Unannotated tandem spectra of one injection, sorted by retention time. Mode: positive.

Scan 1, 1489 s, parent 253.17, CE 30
[51.25,38]
[54.08,36]
[62.85,36]
[62.94,37]
[68.15,39]
[73.77,45]
[77.34,49]
[80.84,37]
[99.69,36]
[114.97,38]
[120.59,36]
[144.63,36]
[205.12,38]
[225.42,100]

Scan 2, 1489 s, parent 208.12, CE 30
[52.97,76]
[63.00,95]
[65.43,100]
[65.48,87]
[68.29,74]
[73.42,78]
[76.89,85]
[77.39,93]
[77.43,100]
[77.46,85]
[91.38,90]
[97.54,75]
[132.31,92]
[157.74,80]

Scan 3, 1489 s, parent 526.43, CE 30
[56.41,24]
[66.13,23]
[66.13,25]
[68.86,24]
[72.06,23]
[128.20,25]
[131.00,22]
[157.80,24]
[221.06,69]
[221.08,100]
[301.47,30]
[301.49,49]
[413.27,25]
[431.70,29]

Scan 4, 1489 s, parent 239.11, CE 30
[54.19,26]
[62.96,33]
[63.08,33]
[65.53,32]
[65.80,29]
[69.11,27]
[74.04,29]
[74.23,37]
[96.82,30]
[98.23,31]
[100.18,32]
[223.83,100]

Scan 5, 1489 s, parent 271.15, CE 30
[54.80,25]
[58.46,23]
[65.51,21]
[68.22,29]
[68.28,24]
[71.09,22]
[71.11,21]
[71.12,24]
[71.18,21]
[76.17,25]
[84.81,22]
[205.85,22]
[215.01,23]
[222.73,100]

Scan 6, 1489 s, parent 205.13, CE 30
[56.91,92]
[58.24,76]
[62.85,72]
[63.17,90]
[68.08,81]
[68.14,76]
[70.98,100]
[71.83,88]
[73.42,73]
[82.13,82]
[84.65,72]
[104.41,77]
[152.72,85]
[169.33,74]

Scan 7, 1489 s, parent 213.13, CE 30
[63.94,78]
[66.04,65]
[66.06,76]
[69.99,78]
[77.82,66]
[86.12,65]
[92.26,66]
[100.76,69]
[102.10,100]
[105.82,64]
[126.15,65]
[152.59,79]
[156.94,63]
[158.05,67]

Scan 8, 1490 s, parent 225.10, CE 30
[53.17,18]
[55.65,18]
[55.79,20]
[58.16,21]
[59.67,19]
[74.09,20]
[79.20,17]
[80.55,20]
[84.61,20]
[99.30,21]
[102.10,21]
[150.25,22]
[188.67,21]
[221.91,100]

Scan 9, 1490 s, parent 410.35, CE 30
[71.12,52]
[77.39,54]
[80.27,51]
[88.73,53]
[88.83,53]
[102.38,51]
[120.85,50]
[172.37,52]
[197.80,51]
[225.32,100]
[248.85,58]
[267.05,50]
[284.38,59]
[301.49,61]

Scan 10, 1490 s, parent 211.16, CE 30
[61.99,80]
[68.20,88]
[68.23,100]
[74.21,76]
[77.42,79]
[82.37,77]
[133.23,76]
[154.77,88]
[165.80,82]
[168.36,82]
[171.76,77]
[176.30,74]
[181.68,75]
[198.96,82]

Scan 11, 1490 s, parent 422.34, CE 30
[52.63,36]
[65.21,38]
[65.39,58]
[68.08,36]
[68.12,35]
[70.95,35]
[70.97,41]
[71.02,41]
[73.91,36]
[111.25,38]
[176.23,37]
[202.34,37]
[222.93,37]
[224.68,100]

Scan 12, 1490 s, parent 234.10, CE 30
[63.45,64]
[63.46,62]
[63.47,60]
[65.90,64]
[66.04,61]
[75.18,61]
[105.00,56]
[116.78,60]
[117.88,56]
[124.49,56]
[184.50,60]
[224.66,100]
[224.67,78]
[225.06,56]

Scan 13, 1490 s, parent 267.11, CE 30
[57.04,70]
[63.05,100]
[63.07,80]
[64.37,81]
[68.33,84]
[68.44,68]
[71.52,79]
[72.37,78]
[74.06,70]
[92.76,69]
[119.25,80]
[134.12,83]
[150.55,98]
[211.10,73]

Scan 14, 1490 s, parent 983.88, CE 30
[74.02,44]
[77.42,42]
[80.99,49]
[83.63,37]
[100.06,36]
[110.58,36]
[162.78,45]
[240.76,42]
[267.66,40]
[289.59,41]
[301.48,100]
[414.89,40]
[454.83,44]
[786.48,38]

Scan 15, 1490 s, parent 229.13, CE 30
[50.96,68]
[51.21,73]
[53.22,72]
[54.18,70]
[56.47,69]
[62.94,73]
[65.43,100]
[71.00,70]
[71.03,83]
[77.32,71]
[84.44,71]
[88.52,70]
[98.71,74]
[133.65,70]

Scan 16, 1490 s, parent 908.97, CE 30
[71.55,53]
[75.84,44]
[81.51,51]
[92.73,50]
[171.49,48]
[176.02,43]
[258.17,47]
[301.48,84]
[301.50,100]
[386.36,48]
[468.61,44]
[533.42,45]
[646.41,49]
[772.47,52]

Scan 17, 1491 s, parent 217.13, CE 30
[51.70,82]
[55.90,74]
[59.33,77]
[62.72,86]
[65.28,78]
[69.79,84]
[86.63,100]
[88.25,93]
[92.94,79]
[101.98,80]
[113.00,87]
[129.47,94]
[141.83,84]
[181.23,81]

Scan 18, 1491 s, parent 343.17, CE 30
[56.48,30]
[64.24,33]
[64.81,39]
[65.23,37]
[67.85,40]
[90.34,32]
[91.06,35]
[115.73,39]
[163.31,38]
[223.25,60]
[223.26,100]
[304.97,40]

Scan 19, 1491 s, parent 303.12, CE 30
[61.06,19]
[65.23,18]
[65.64,19]
[67.93,22]
[128.95,21]
[145.44,23]
[150.64,20]
[222.58,100]
[251.72,22]
[301.49,26]

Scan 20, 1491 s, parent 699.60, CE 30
[52.60,48]
[53.43,48]
[56.40,50]
[65.77,47]
[65.78,53]
[68.52,51]
[81.20,51]
[244.22,53]
[268.57,47]
[301.48,56]
[301.49,100]
[352.84,55]
[527.93,53]
[548.65,51]

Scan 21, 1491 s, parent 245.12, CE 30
[62.27,78]
[62.85,92]
[62.88,78]
[63.25,99]
[65.02,79]
[65.47,100]
[73.84,97]
[85.08,80]
[101.78,91]
[159.88,77]
[200.74,76]
[218.74,93]
[226.41,77]
[227.39,85]

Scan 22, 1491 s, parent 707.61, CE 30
[62.83,54]
[62.89,58]
[65.41,54]
[68.15,55]
[71.00,58]
[74.21,60]
[77.21,59]
[97.27,62]
[224.90,93]
[224.92,100]
[242.12,53]
[274.40,55]
[302.58,58]
[677.76,55]

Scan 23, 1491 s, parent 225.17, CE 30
[60.53,18]
[68.06,18]
[68.08,25]
[68.20,22]
[70.99,18]
[92.78,18]
[98.93,18]
[133.63,17]
[141.38,21]
[169.90,17]
[180.43,19]
[184.41,20]
[218.90,17]
[222.07,100]

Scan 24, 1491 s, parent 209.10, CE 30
[53.98,70]
[58.73,84]
[62.37,74]
[66.00,91]
[68.72,81]
[69.41,77]
[75.10,74]
[76.35,75]
[80.44,77]
[85.10,82]
[96.43,78]
[100.18,73]
[102.87,100]
[114.25,76]

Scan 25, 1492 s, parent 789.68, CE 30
[59.71,30]
[68.23,30]
[68.32,32]
[68.34,27]
[94.30,33]
[221.33,85]
[221.35,100]
[254.35,27]
[260.53,27]
[279.45,28]
[301.49,54]
[396.72,28]
[409.02,28]
[780.40,27]

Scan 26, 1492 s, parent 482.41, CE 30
[56.18,19]
[66.46,19]
[68.74,18]
[74.87,19]
[102.45,18]
[130.98,18]
[152.46,19]
[206.23,18]
[209.56,18]
[221.33,100]
[266.53,18]
[301.47,18]
[301.49,37]
[427.02,18]

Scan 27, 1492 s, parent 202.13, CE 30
[52.12,90]
[58.21,96]
[64.72,82]
[65.47,84]
[73.76,100]
[86.74,86]
[88.50,98]
[91.07,90]
[97.91,91]
[126.22,83]
[166.00,84]
[175.29,99]

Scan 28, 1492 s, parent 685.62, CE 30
[62.03,56]
[62.81,53]
[86.30,54]
[102.29,53]
[112.57,63]
[148.87,53]
[225.58,67]
[225.59,100]
[235.76,52]
[253.78,52]
[289.51,56]
[377.86,54]
[447.76,55]
[579.45,60]

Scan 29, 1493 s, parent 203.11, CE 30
[55.85,59]
[60.54,72]
[62.92,76]
[62.93,72]
[62.94,83]
[65.42,62]
[65.46,63]
[68.11,100]
[68.16,81]
[70.98,61]
[80.81,61]
[86.45,71]
[96.51,60]
[123.37,64]

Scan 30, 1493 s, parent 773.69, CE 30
[62.90,38]
[70.46,39]
[74.04,38]
[77.30,42]
[84.34,37]
[84.50,35]
[114.39,37]
[124.35,36]
[155.93,40]
[201.20,38]
[224.91,100]
[286.15,40]
[448.72,39]
[650.02,36]

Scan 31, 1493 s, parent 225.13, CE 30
[57.45,20]
[63.00,18]
[65.47,21]
[65.47,24]
[77.35,22]
[89.19,22]
[99.35,21]
[142.31,21]
[145.88,17]
[147.34,19]
[156.79,17]
[184.34,20]
[186.85,17]
[221.53,100]

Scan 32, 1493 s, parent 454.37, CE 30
[65.96,19]
[67.83,16]
[71.58,16]
[74.33,17]
[92.67,16]
[98.24,16]
[120.59,18]
[123.94,16]
[143.90,16]
[221.53,100]
[256.48,18]
[286.19,17]
[301.49,20]
[306.06,18]

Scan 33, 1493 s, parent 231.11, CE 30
[59.52,28]
[65.49,32]
[65.53,30]
[68.13,34]
[68.18,30]
[77.44,27]
[78.61,29]
[80.91,27]
[90.17,31]
[93.03,27]
[109.86,27]
[166.65,34]
[211.88,31]
[222.96,100]

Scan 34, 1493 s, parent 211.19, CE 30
[70.78,87]
[80.64,91]
[88.97,86]
[92.47,100]
[124.63,80]
[150.53,76]
[151.30,73]
[162.91,86]
[186.44,75]
[206.05,75]

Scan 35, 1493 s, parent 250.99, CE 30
[63.35,46]
[63.35,48]
[68.71,50]
[71.49,53]
[71.62,51]
[78.67,46]
[102.09,46]
[108.99,47]
[120.02,50]
[140.95,45]
[171.44,49]
[181.72,47]
[215.30,45]
[224.25,100]

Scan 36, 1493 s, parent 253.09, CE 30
[68.12,49]
[68.18,50]
[68.26,56]
[71.07,57]
[71.13,48]
[77.29,52]
[95.20,53]
[125.90,57]
[135.50,50]
[136.76,51]
[158.47,51]
[225.64,100]
[225.66,98]
[230.12,58]

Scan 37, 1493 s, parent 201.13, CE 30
[62.96,81]
[68.22,100]
[68.29,64]
[71.11,80]
[79.88,69]
[83.79,75]
[144.03,88]
[152.00,74]

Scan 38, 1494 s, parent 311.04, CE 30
[65.40,38]
[65.40,37]
[68.11,41]
[70.97,37]
[71.00,39]
[71.01,37]
[74.10,32]
[92.08,32]
[99.00,34]
[115.25,37]
[133.60,38]
[137.56,35]
[138.48,38]
[224.97,100]

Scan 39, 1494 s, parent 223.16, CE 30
[58.98,79]
[66.02,94]
[71.40,82]
[81.35,88]
[83.21,76]
[85.28,100]
[96.73,81]
[118.86,78]
[125.67,87]
[137.68,80]
[153.57,84]
[172.90,82]
[205.48,79]
[220.32,83]

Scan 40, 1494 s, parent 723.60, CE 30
[63.05,28]
[65.67,26]
[68.29,25]
[68.30,28]
[77.49,27]
[84.69,28]
[93.74,27]
[146.51,27]
[172.82,31]
[222.37,100]
[261.80,29]
[301.49,39]
[572.88,28]
[648.40,29]

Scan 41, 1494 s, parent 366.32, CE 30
[50.13,29]
[62.93,31]
[63.49,35]
[65.51,30]
[68.24,40]
[68.30,29]
[71.05,35]
[77.36,35]
[98.93,29]
[101.01,31]
[102.58,32]
[147.67,29]
[222.58,41]
[222.59,100]

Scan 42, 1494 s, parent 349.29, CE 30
[61.44,36]
[65.41,58]
[68.11,44]
[68.14,38]
[68.21,37]
[91.07,45]
[98.31,37]
[144.50,41]
[146.33,43]
[148.63,44]
[149.06,38]
[225.14,100]
[245.81,41]
[278.25,38]

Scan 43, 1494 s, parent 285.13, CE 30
[54.11,52]
[58.78,58]
[59.35,62]
[63.35,56]
[63.52,59]
[74.84,52]
[83.15,52]
[88.54,60]
[135.63,56]
[135.68,59]
[144.88,54]
[215.39,66]
[223.55,100]
[223.56,61]

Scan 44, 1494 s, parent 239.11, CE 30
[53.51,28]
[63.38,31]
[65.47,29]
[67.23,27]
[77.53,28]
[88.67,34]
[93.06,28]
[94.96,29]
[98.09,29]
[99.71,29]
[121.51,28]
[158.56,33]
[180.74,28]
[224.21,100]

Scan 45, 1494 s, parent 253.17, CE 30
[52.65,75]
[63.04,86]
[63.14,79]
[65.69,76]
[68.33,76]
[68.36,73]
[74.10,78]
[84.87,74]
[87.97,77]
[90.72,97]
[107.99,73]
[115.25,89]
[150.23,82]
[203.33,100]

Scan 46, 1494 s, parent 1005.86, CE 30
[74.10,42]
[80.88,44]
[83.02,47]
[101.14,40]
[111.32,49]
[119.72,58]
[141.68,40]
[147.67,46]
[225.38,100]
[245.06,42]
[265.90,45]
[366.76,46]
[472.02,56]
[688.74,48]

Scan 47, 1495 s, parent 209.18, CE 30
[50.95,81]
[53.20,80]
[55.88,84]
[62.93,89]
[62.94,74]
[63.00,88]
[66.52,83]
[66.90,77]
[68.15,85]
[79.42,97]
[80.96,88]
[121.21,85]
[141.44,86]
[147.68,100]

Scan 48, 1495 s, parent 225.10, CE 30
[55.64,71]
[68.19,90]
[68.29,100]
[71.14,100]
[72.15,84]
[73.76,85]
[75.37,93]
[81.73,97]
[83.28,88]
[84.67,91]
[88.73,81]
[130.10,91]
[155.83,85]

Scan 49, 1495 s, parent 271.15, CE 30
[52.11,22]
[60.55,22]
[62.95,24]
[62.97,21]
[62.99,27]
[65.51,22]
[65.57,29]
[68.17,21]
[71.12,22]
[82.47,21]
[119.16,21]
[159.06,22]
[162.25,22]
[222.73,100]

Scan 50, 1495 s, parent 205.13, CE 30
[54.61,100]
[62.80,96]
[63.37,78]
[65.27,79]
[65.34,79]
[65.35,90]
[71.04,80]
[75.20,93]
[85.39,84]
[102.09,91]
[110.96,89]
[111.36,94]
[195.08,100]

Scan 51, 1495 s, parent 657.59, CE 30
[50.52,53]
[61.18,43]
[68.63,44]
[77.83,50]
[108.33,51]
[160.58,44]
[175.80,48]
[286.34,46]
[301.48,100]
[301.50,53]
[361.77,44]
[390.15,43]
[447.34,45]
[502.85,48]

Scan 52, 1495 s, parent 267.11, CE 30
[62.71,26]
[68.31,32]
[74.15,26]
[74.78,25]
[84.80,27]
[88.76,27]
[89.88,28]
[171.90,26]
[174.66,31]
[216.76,28]
[218.34,27]
[221.92,100]
[249.46,31]

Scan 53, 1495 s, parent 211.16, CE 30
[61.65,71]
[62.96,89]
[65.05,75]
[65.42,89]
[65.50,71]
[65.52,89]
[68.20,100]
[98.11,83]
[108.88,98]
[141.03,84]
[145.81,81]
[153.08,86]
[193.22,83]

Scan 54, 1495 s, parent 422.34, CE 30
[56.84,73]
[59.96,71]
[62.79,74]
[68.02,72]
[68.03,73]
[68.04,73]
[80.61,69]
[92.62,71]
[166.57,76]
[225.41,96]
[225.42,94]
[301.49,100]
[301.69,79]
[308.20,74]

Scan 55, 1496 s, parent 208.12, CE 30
[50.59,88]
[58.70,94]
[63.40,83]
[63.40,100]
[77.49,85]
[77.90,79]
[111.20,81]
[113.99,85]
[168.17,96]

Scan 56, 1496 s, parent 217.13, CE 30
[65.14,75]
[65.57,98]
[68.21,81]
[68.30,97]
[68.32,85]
[70.43,91]
[71.17,85]
[77.34,78]
[77.50,80]
[88.66,100]
[107.81,83]
[110.22,74]
[138.29,84]
[164.86,88]

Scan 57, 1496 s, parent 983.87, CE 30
[74.04,37]
[94.69,31]
[142.79,31]
[301.48,40]
[301.49,100]
[350.57,31]
[532.57,37]
[585.10,34]

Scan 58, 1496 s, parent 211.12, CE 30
[50.60,84]
[54.51,85]
[65.34,85]
[66.90,100]
[67.66,79]
[68.02,100]
[72.29,83]
[74.00,91]
[76.12,88]
[118.03,85]
[143.53,96]

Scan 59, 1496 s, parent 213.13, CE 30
[51.84,71]
[54.33,71]
[55.77,71]
[57.45,88]
[58.72,82]
[58.78,79]
[63.47,88]
[66.07,84]
[68.73,100]
[74.27,79]
[79.48,85]
[80.15,76]
[82.88,90]
[120.74,78]

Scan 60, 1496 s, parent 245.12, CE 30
[60.57,24]
[61.81,23]
[62.97,27]
[62.97,25]
[62.99,23]
[65.51,31]
[77.34,28]
[77.41,24]
[88.66,26]
[152.50,26]
[172.42,23]
[176.39,26]
[201.24,23]
[222.66,100]

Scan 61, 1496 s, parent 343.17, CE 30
[51.56,25]
[62.91,31]
[65.37,23]
[65.45,33]
[68.15,29]
[71.02,25]
[84.43,31]
[130.83,25]
[133.30,24]
[134.12,24]
[141.49,24]
[167.03,24]
[223.25,100]
[301.49,34]

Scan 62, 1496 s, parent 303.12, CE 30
[53.67,39]
[54.12,39]
[55.21,41]
[65.48,43]
[68.18,40]
[74.04,45]
[77.19,44]
[78.87,42]
[91.14,40]
[102.10,50]
[222.57,70]
[222.58,100]
[290.97,44]
[301.49,58]

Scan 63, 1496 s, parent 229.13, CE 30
[65.93,39]
[65.98,36]
[76.88,35]
[77.96,33]
[77.97,42]
[81.74,34]
[88.79,41]
[107.26,33]
[115.45,33]
[116.79,33]
[183.28,34]
[189.07,37]
[196.44,41]
[224.80,100]

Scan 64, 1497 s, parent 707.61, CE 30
[50.83,28]
[53.29,28]
[68.20,27]
[68.27,29]
[68.28,27]
[77.38,28]
[187.58,30]
[212.23,30]
[222.06,58]
[222.08,100]
[301.48,36]
[330.30,30]
[368.53,34]
[401.98,32]

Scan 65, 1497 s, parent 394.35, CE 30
[50.89,55]
[68.19,53]
[77.25,61]
[80.84,53]
[89.46,53]
[102.37,50]
[109.17,54]
[141.82,53]
[176.38,56]
[183.63,53]
[225.39,100]
[245.37,55]
[256.02,54]
[301.49,54]

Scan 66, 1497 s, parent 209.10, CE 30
[55.07,84]
[58.37,80]
[65.33,89]
[65.51,94]
[65.54,81]
[68.24,100]
[68.24,93]
[68.42,91]
[73.76,91]
[77.33,84]
[99.25,87]
[166.76,84]
[170.27,79]
[194.51,86]

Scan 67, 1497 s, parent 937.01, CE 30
[66.01,32]
[68.68,35]
[68.69,32]
[68.75,30]
[74.57,33]
[85.21,32]
[89.07,31]
[99.98,29]
[126.36,31]
[280.89,30]
[301.49,100]
[375.34,30]
[682.28,32]
[785.71,31]

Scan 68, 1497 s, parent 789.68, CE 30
[62.86,15]
[62.96,15]
[68.16,21]
[68.18,16]
[74.08,15]
[74.10,17]
[74.44,16]
[92.80,18]
[212.75,15]
[221.34,100]
[301.48,28]
[474.58,15]
[495.40,18]
[710.47,16]

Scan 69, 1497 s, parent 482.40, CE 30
[63.46,17]
[63.46,15]
[63.47,15]
[68.85,18]
[81.53,17]
[83.51,15]
[89.45,15]
[134.75,20]
[161.81,16]
[221.32,16]
[221.33,100]
[221.34,20]
[249.22,16]
[301.50,23]

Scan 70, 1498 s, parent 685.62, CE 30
[58.42,61]
[67.61,50]
[69.18,49]
[77.42,53]
[125.02,54]
[132.79,50]
[150.53,67]
[224.54,63]
[224.55,100]
[224.57,52]
[232.02,48]
[326.24,51]
[351.75,56]
[463.45,57]

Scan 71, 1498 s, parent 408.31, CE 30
[65.48,44]
[68.14,49]
[77.32,48]
[80.75,54]
[102.20,43]
[125.38,51]
[131.81,56]
[172.32,46]
[172.69,46]
[225.62,100]
[234.52,49]
[256.28,53]
[275.21,44]
[309.88,47]

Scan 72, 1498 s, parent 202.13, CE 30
[59.35,69]
[62.81,86]
[65.41,69]
[68.14,97]
[77.01,79]
[80.69,81]
[88.95,79]
[122.80,87]
[133.93,100]
[138.24,88]
[143.17,79]
[155.16,71]

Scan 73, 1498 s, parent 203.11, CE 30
[60.52,66]
[62.92,100]
[62.94,66]
[62.98,66]
[70.99,90]
[71.00,82]
[71.10,73]
[96.88,74]
[139.76,69]
[150.53,76]
[153.98,80]
[166.62,85]
[175.82,67]
[201.60,70]

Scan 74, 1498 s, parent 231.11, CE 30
[58.27,84]
[62.87,77]
[62.91,79]
[72.73,76]
[77.26,89]
[78.36,80]
[86.07,88]
[87.04,100]
[93.51,79]
[97.39,77]
[101.58,78]
[135.91,84]
[143.40,82]
[190.50,94]

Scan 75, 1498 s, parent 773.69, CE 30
[62.82,36]
[65.36,37]
[68.08,41]
[70.94,37]
[84.35,45]
[97.23,37]
[224.91,100]
[334.42,39]
[349.44,42]
[478.17,39]
[543.97,39]
[548.03,37]
[570.44,39]
[758.52,40]

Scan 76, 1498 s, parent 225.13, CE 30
[55.10,68]
[58.16,83]
[59.13,76]
[62.77,67]
[62.79,83]
[62.84,73]
[62.87,88]
[65.40,95]
[68.07,78]
[68.12,100]
[68.15,72]
[71.89,77]
[117.33,67]
[223.05,89]

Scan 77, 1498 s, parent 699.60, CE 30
[52.28,52]
[58.75,44]
[60.57,47]
[85.87,55]
[87.72,45]
[116.09,49]
[254.47,46]
[283.56,51]
[301.48,100]
[301.50,69]
[331.47,54]
[591.37,61]
[622.99,48]
[642.12,51]

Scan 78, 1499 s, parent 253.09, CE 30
[51.65,30]
[60.62,28]
[63.00,35]
[65.59,29]
[68.27,35]
[68.29,40]
[68.33,30]
[71.06,28]
[77.43,35]
[108.16,31]
[111.44,33]
[117.36,28]
[176.70,32]
[222.96,100]

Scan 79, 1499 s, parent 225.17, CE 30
[59.36,59]
[62.95,68]
[62.95,62]
[65.35,63]
[68.16,66]
[71.05,63]
[73.99,64]
[76.26,60]
[100.55,62]
[102.10,69]
[173.58,63]
[216.11,59]
[224.82,86]
[224.83,100]

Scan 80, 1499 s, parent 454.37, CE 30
[56.70,17]
[58.70,18]
[60.97,17]
[70.18,17]
[85.80,17]
[89.33,17]
[94.16,20]
[138.65,17]
[188.84,17]
[213.42,17]
[221.53,100]
[221.54,28]
[301.49,29]
[401.52,19]

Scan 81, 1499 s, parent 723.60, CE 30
[55.29,42]
[65.44,44]
[65.52,53]
[68.23,52]
[68.27,45]
[71.07,43]
[88.55,43]
[141.07,52]
[170.29,50]
[225.65,100]
[228.70,47]
[371.42,44]
[408.38,43]
[475.08,44]

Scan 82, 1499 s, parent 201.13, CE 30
[53.81,89]
[63.03,79]
[65.51,92]
[68.27,98]
[68.29,97]
[71.15,97]
[71.16,95]
[89.06,81]
[102.09,91]
[114.88,99]
[122.97,82]
[156.01,100]
[181.08,90]
[185.67,89]

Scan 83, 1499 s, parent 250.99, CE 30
[65.47,37]
[65.47,28]
[65.49,32]
[67.99,29]
[68.17,31]
[71.04,32]
[77.35,32]
[77.77,29]
[131.11,32]
[144.77,31]
[199.80,29]
[212.76,28]
[223.13,100]
[240.04,27]

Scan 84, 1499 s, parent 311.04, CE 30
[51.76,25]
[54.11,24]
[58.84,31]
[59.51,26]
[65.89,30]
[74.85,25]
[154.85,27]
[210.90,29]
[218.64,34]
[223.12,100]
[223.13,26]
[235.20,30]
[236.64,25]

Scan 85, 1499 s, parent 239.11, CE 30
[63.05,41]
[63.08,42]
[65.62,46]
[65.62,42]
[68.47,41]
[72.83,47]
[72.84,38]
[74.28,41]
[77.50,37]
[80.59,40]
[81.03,43]
[114.13,43]
[222.37,60]
[222.39,100]

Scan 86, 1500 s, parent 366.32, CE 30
[50.40,34]
[68.29,37]
[68.30,40]
[68.32,33]
[74.16,34]
[74.25,44]
[77.50,35]
[92.80,42]
[140.14,39]
[222.58,100]
[222.59,67]
[228.36,34]
[232.13,36]
[255.94,36]

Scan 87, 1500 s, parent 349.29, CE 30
[65.43,69]
[68.14,70]
[68.22,62]
[77.34,70]
[102.09,62]
[136.38,61]
[194.70,70]
[225.32,100]
[225.33,95]
[225.58,65]
[261.49,66]
[266.77,64]
[275.18,78]
[321.03,61]

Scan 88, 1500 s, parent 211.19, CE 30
[54.56,76]
[60.66,84]
[62.76,73]
[62.82,100]
[62.85,76]
[65.47,96]
[66.16,77]
[69.11,74]
[86.28,73]
[100.40,75]
[133.79,81]
[146.20,87]
[189.37,79]
[194.18,79]

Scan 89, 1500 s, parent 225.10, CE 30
[71.10,100]
[73.77,83]
[74.26,97]
[74.27,68]
[77.58,66]
[78.58,69]
[96.83,72]
[111.03,71]
[124.17,71]
[124.98,74]
[161.97,69]
[188.97,74]

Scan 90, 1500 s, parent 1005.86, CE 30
[84.50,36]
[107.55,36]
[115.70,38]
[167.15,40]
[224.21,100]
[224.22,41]
[276.03,37]
[367.18,45]
[410.77,36]
[480.98,37]
[496.77,38]
[620.07,36]
[760.05,36]
[860.96,43]

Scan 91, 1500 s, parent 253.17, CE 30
[50.41,29]
[58.17,31]
[62.95,27]
[68.16,35]
[68.49,28]
[74.03,35]
[77.43,30]
[80.31,31]
[94.77,29]
[102.28,29]
[154.91,29]
[154.95,27]
[219.59,34]
[225.38,100]

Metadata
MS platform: Thermo Q Exactive HF-X Orbitrap
Study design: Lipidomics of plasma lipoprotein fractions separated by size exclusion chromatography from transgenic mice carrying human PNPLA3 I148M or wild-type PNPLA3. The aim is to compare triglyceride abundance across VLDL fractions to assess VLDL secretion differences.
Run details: run type: pooled QC; method: reversed phase C30, polarity switching; sec fraction: QC Pool; material: Blood (plasma); chromatography: Reversed phase; Thermo Accucore C30 (150 x 2.1 mm, 2.6 µm)
Dataset: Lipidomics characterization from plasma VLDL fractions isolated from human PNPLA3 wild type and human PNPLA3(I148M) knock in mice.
